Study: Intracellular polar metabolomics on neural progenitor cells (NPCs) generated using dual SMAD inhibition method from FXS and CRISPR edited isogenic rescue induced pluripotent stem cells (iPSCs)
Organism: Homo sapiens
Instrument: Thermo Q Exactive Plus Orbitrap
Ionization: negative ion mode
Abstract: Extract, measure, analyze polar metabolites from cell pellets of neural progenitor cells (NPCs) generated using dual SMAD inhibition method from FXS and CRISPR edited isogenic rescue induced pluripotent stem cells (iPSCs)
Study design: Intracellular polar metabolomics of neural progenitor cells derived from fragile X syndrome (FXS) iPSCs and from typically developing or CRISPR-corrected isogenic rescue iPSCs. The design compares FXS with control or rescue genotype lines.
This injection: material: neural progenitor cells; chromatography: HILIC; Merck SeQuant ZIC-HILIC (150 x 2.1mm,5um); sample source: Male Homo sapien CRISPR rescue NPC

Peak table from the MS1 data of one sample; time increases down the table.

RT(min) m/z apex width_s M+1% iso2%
11.74 148.051 9.7e5 23 - -
11.74 118.040 9.2e5 23 - -
11.74 157.051 8.5e5 23 - -
11.74 92.024 8.2e5 101 - -
11.74 134.035 8.2e5 7 - -
11.74 136.050 7.3e5 25 - -
11.74 130.040 7.1e5 23 - -
11.74 120.056 6.9e5 30 - -
11.74 171.067 6.6e5 29 - -
11.74 159.067 6.1e5 23 - -
11.74 105.045 6.0e5 30 - -
11.74 90.008 5.8e5 27 - -
11.74 150.066 5.1e5 23 - -
11.74 175.062 5.0e5 27 - -
11.74 147.067 5.0e5 25 - -
11.74 108.019 4.8e5 7 - -
11.74 186.078 4.6e5 43 - -
11.74 74.992 4.2e5 20 - -
11.74 124.050 4.2e5 23 - -
11.74 110.035 4.1e5 23 - -
11.74 162.066 3.9e5 27 - -
11.74 82.040 3.9e5 25 - -
11.74 134.041 3.7e5 14 - -
11.74 149.046 3.7e5 49 - -
11.74 189.077 3.6e5 27 - -
11.74 160.051 3.3e5 25 - -
11.74 187.062 3.2e5 25 - -
11.74 144.056 3.1e5 29 - -
11.74 173.046 2.9e5 27 - -
11.74 146.035 2.9e5 27 - -
11.74 177.077 2.9e5 23 - -
11.74 133.040 2.7e5 25 - -
11.74 146.071 2.7e5 29 - -
11.74 158.046 2.7e5 22 - -
11.74 164.046 2.4e5 9 - -
11.74 116.024 2.4e5 23 - -
11.74 173.082 2.3e5 30 - -
11.74 138.066 2.3e5 30 - -
11.74 166.061 2.1e5 22 - -
11.74 150.030 2.0e5 29 - -
11.74 152.045 1.9e5 23 - -
11.74 123.019 1.8e5 23 - -
11.74 108.055 1.7e5 30 - -
11.74 191.057 1.6e5 23 - -
11.74 138.030 1.6e5 6 - -
11.74 89.013 1.6e5 26 - -
11.74 183.067 1.5e5 29 - -
11.74 185.082 1.5e5 23 - -
11.74 158.071 1.5e5 99 - -
11.74 212.093 1.5e5 26 - -
11.74 161.082 1.4e5 48 - -
11.74 156.056 1.4e5 23 - -
11.74 164.082 1.4e5 27 - -
11.74 158.035 1.4e5 22 - -
11.74 211.073 1.4e5 20 - -
11.74 199.073 1.4e5 22 - -
11.74 162.077 1.3e5 25 - -
11.74 98.035 1.3e5 75 - -
11.74 191.093 1.3e5 10 - -
11.74 176.046 1.3e5 23 - -
11.74 96.055 1.3e5 25 - -
11.74 135.066 1.2e5 19 - -
11.74 203.093 1.2e5 22 - -
11.74 203.057 1.1e5 101 - -
11.74 149.035 1.1e5 12 - -
11.74 140.045 1.1e5 12 - -
11.74 177.041 1.1e5 95 - -
11.74 142.040 1.1e5 6 - -
11.74 185.046 1.0e5 26 - -
11.74 161.037 9.9e4 6 - -
11.74 213.078 9.6e4 30 - -
11.74 162.030 9.5e4 26 - -
11.74 232.084 9.4e4 29 - -
11.74 239.105 9.3e4 50 - -
11.74 188.093 8.8e4 9 - -
11.74 117.045 8.8e4 7 - -
11.77 254.991 8.9e4 13 - -
11.79 134.052 3.9e5 12 - -
11.79 237.007 1.5e5 10 - -
11.82 390.116 2.2e5 10 15 -
11.82 236.870 1.7e5 19 - -
11.82 239.871 1.7e5 19 - -
11.82 318.848 1.1e5 30 - -
11.82 316.848 8.8e4 25 - -
11.82 238.870 2.8e5 20 - -
11.82 601.010 1.7e5 14 - -
11.84 240.871 4.4e5 19 - -
11.84 204.033 3.3e5 12 - -
11.84 234.872 2.9e5 16 - -
11.84 139.006 2.8e5 66 - -
11.84 237.871 2.6e5 24 - -
11.84 402.996 1.2e5 13 - -
11.84 161.037 9.4e4 10 - -
11.84 127.003 9.1e4 14 - -
11.84 326.188 1.4e5 68 - -
11.86 137.939 9.7e5 23 - -
11.86 248.023 3.6e5 9 - -
11.86 297.153 3.1e5 67 - -
11.86 175.024 2.5e5 48 - -
11.86 242.873 1.8e5 19 - -
